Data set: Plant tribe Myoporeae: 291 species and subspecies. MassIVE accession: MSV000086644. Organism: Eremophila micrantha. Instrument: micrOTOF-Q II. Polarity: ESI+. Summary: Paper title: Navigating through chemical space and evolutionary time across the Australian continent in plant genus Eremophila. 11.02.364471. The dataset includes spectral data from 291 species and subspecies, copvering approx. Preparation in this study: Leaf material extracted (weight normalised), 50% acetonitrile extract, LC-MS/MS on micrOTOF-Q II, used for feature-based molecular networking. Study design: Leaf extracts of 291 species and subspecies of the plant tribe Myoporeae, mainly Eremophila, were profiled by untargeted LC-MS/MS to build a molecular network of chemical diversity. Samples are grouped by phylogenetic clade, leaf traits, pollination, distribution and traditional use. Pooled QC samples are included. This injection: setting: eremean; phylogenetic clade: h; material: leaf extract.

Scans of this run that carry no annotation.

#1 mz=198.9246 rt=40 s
Peak,m/z,I
1,84.959,100
2,142.951,11
3,110.009,11
4,112.006,8
5,70.980,6
6,187.051,6
7,68.013,6
8,160.955,6
9,128.022,5

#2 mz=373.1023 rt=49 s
Peak,m/z,I
1,201.051,100
2,192.047,60
3,282.078,50
4,194.071,39
5,85.028,15
6,281.057,15
7,127.036,11
8,156.037,10
9,210.060,9
10,239.037,8
11,202.052,7
12,171.037,6
13,221.032,6
14,283.094,5
15,293.054,5
16,299.066,4
17,145.047,4
18,191.036,4
19,223.029,4
20,91.034,4
21,183.046,3
22,288.164,3
23,185.065,3
24,153.031,3
25,70.073,3

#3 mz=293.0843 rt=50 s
Peak,m/z,I
1,202.059,100
2,171.042,21
3,193.058,17
4,156.034,17
5,147.028,15
6,239.047,10
7,120.025,10
8,162.036,10
9,129.028,9
10,203.054,6
11,221.035,6
12,192.095,6
13,98.980,5
14,132.023,5
15,159.003,5
16,194.056,5
17,139.036,5
18,180.053,5
19,118.030,5
20,97.027,4
21,149.052,4
22,138.023,4
23,111.044,4
24,155.057,4
25,119.017,4
26,130.056,4
27,141.030,4
28,184.043,4
29,222.044,4

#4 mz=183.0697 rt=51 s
Peak,m/z,I
1,69.034,100
2,85.030,39
3,83.049,24
4,91.054,22
5,81.030,13
6,73.030,13
7,61.029,13
8,95.051,12
9,99.047,12
10,119.046,10
11,98.984,10
12,79.054,8
13,77.041,7
14,82.047,7
15,78.044,7
16,67.054,7
17,109.066,7
18,104.107,6
19,123.044,6
20,65.038,6
21,81.066,6
22,100.040,6
23,103.040,6
24,87.040,5
25,90.052,5
26,124.996,5
27,71.048,5
28,147.044,5

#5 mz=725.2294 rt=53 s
Peak,m/z,I
1,183.066,100
2,165.054,71
3,267.084,12
4,201.075,11
5,184.067,11
6,123.044,8
7,166.057,6
8,365.115,6
9,137.059,6
10,147.043,6
11,345.116,6
12,309.091,5
13,347.109,5
14,327.106,4
15,119.048,4
16,163.060,3

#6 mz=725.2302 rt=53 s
Peak,m/z,I
1,183.065,100
2,165.055,55
3,184.069,11
4,123.044,9
5,166.059,8
6,201.077,7
7,309.097,6
8,163.061,5
9,267.086,5
10,345.114,5
11,365.119,4
12,327.110,4
13,145.052,4

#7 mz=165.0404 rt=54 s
Peak,m/z,I
1,91.054,100
2,79.054,35
3,81.070,29
4,120.080,24
5,119.050,22
6,65.041,20
7,67.055,19
8,94.040,18
9,103.054,17
10,77.038,15
11,107.051,15
12,81.033,10
13,85.028,9
14,80.060,9
15,109.063,8
16,105.041,8
17,95.056,7
18,120.122,7
19,71.010,7
20,121.060,7
21,104.058,7
22,108.050,6
23,78.043,6
24,66.042,6
25,150.082,6
26,122.099,5
27,92.057,5
28,82.072,5
29,147.037,5

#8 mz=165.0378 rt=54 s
Peak,m/z,I
1,91.054,100
2,81.070,42
3,79.053,40
4,120.082,34
5,103.054,25
6,81.031,18
7,119.049,16
8,77.039,14
9,107.047,12
10,69.034,11
11,95.050,11
12,67.067,10
13,94.044,10
14,78.044,10
15,67.051,9
16,109.067,7
17,71.015,7
18,65.041,7
19,108.042,6
20,121.081,6
21,137.062,6
22,120.055,5
23,71.052,5
24,146.083,4

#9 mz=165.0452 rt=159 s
Peak,m/z,I
1,91.054,100
2,119.049,65
3,147.046,24
4,123.045,14
5,65.038,10
6,120.051,10
7,93.031,6
8,72.935,6
9,92.055,5
10,95.080,5

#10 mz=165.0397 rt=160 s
Peak,m/z,I
1,91.055,100
2,119.050,80
3,65.038,21
4,147.045,20
5,105.079,8
6,92.056,8
7,103.078,7
8,148.065,6
9,77.038,6
10,95.047,6
11,84.956,5

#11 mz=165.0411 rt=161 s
Peak,m/z,I
1,91.054,100
2,119.051,50
3,147.044,21
4,65.039,20
5,92.060,7
6,93.066,5

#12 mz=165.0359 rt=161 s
Peak,m/z,I
1,91.053,100
2,119.049,50
3,147.042,31
4,65.039,13
5,120.049,11
6,60.047,6
7,123.069,5

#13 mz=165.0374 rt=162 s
Peak,m/z,I
1,91.055,100
2,119.050,76
3,147.044,13
4,92.058,9
5,65.041,8
6,95.045,8
7,120.053,7
8,77.040,6
9,148.045,6
10,107.075,5

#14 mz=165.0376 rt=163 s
Peak,m/z,I
1,91.055,100
2,119.047,61
3,147.045,24
4,65.038,18
5,92.058,8
6,79.059,7
7,120.056,7
8,147.083,6
9,118.059,5
10,77.038,4
11,149.051,4

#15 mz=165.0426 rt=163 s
Peak,m/z,I
1,91.054,100
2,119.049,71
3,147.043,24
4,92.057,8
5,65.042,8
6,96.070,5
7,77.032,5

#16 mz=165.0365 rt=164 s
Peak,m/z,I
1,91.053,100
2,119.048,87
3,147.043,23
4,65.039,9
5,92.071,7
6,95.046,5
7,72.938,4

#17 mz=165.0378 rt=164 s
Peak,m/z,I
1,91.053,100
2,119.049,67
3,147.043,30
4,65.038,17
5,122.101,6
6,123.040,6
7,92.061,6
8,95.054,5
9,120.055,5

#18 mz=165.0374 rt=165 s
Peak,m/z,I
1,91.054,100
2,119.050,63
3,147.045,14
4,65.038,14
5,95.049,9
6,92.058,8
7,120.054,6
8,107.093,3

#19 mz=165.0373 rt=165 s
Peak,m/z,I
1,91.053,100
2,119.049,76
3,147.044,26
4,65.043,8
5,92.058,6
6,107.076,4
7,134.048,4
8,95.049,4

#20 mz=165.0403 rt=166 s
Peak,m/z,I
1,91.054,100
2,119.050,63
3,147.045,18
4,65.039,12
5,120.051,8
6,95.049,7
7,77.036,6
8,92.060,4
9,96.061,4

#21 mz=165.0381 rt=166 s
Peak,m/z,I
1,91.055,100
2,119.050,58
3,147.044,18
4,65.037,17
5,148.049,9
6,95.050,8
7,120.051,7
8,92.059,6
9,77.039,5
10,123.044,5

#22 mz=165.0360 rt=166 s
Peak,m/z,I
1,91.054,100
2,119.049,70
3,147.047,20
4,92.056,7
5,123.051,4
6,77.040,4
7,120.064,4

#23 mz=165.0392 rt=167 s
Peak,m/z,I
1,91.054,100
2,119.049,66
3,147.044,16
4,120.053,16
5,65.038,5
6,123.053,5
7,75.029,4
8,92.056,4

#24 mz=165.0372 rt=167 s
Peak,m/z,I
1,91.055,100
2,119.050,62
3,147.043,19
4,120.050,8
5,92.059,6
6,65.039,5
7,148.049,4
8,92.086,4
9,95.044,4

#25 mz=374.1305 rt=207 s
Peak,m/z,I
1,177.056,100
2,195.064,53
3,178.058,18
4,145.025,9
5,85.027,7
6,196.070,5

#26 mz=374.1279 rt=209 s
Peak,m/z,I
1,177.054,100
2,195.065,40
3,196.064,12
4,178.055,11
5,145.026,7
6,127.036,4

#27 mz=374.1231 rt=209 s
Peak,m/z,I
1,177.054,100
2,195.066,45
3,178.061,11
4,145.029,8

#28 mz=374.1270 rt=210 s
Peak,m/z,I
1,177.055,100
2,195.065,50
3,178.058,13
4,145.026,9
5,196.068,4
6,179.072,3

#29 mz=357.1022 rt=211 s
Peak,m/z,I
1,177.055,100
2,195.068,26
3,145.029,18
4,178.057,13
5,177.121,4
6,196.075,3
7,179.057,3
8,321.080,3

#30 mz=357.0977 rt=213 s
Peak,m/z,I
1,177.055,100
2,195.066,21
3,145.030,11
4,178.060,7
5,194.054,5
6,89.037,3
7,196.070,3
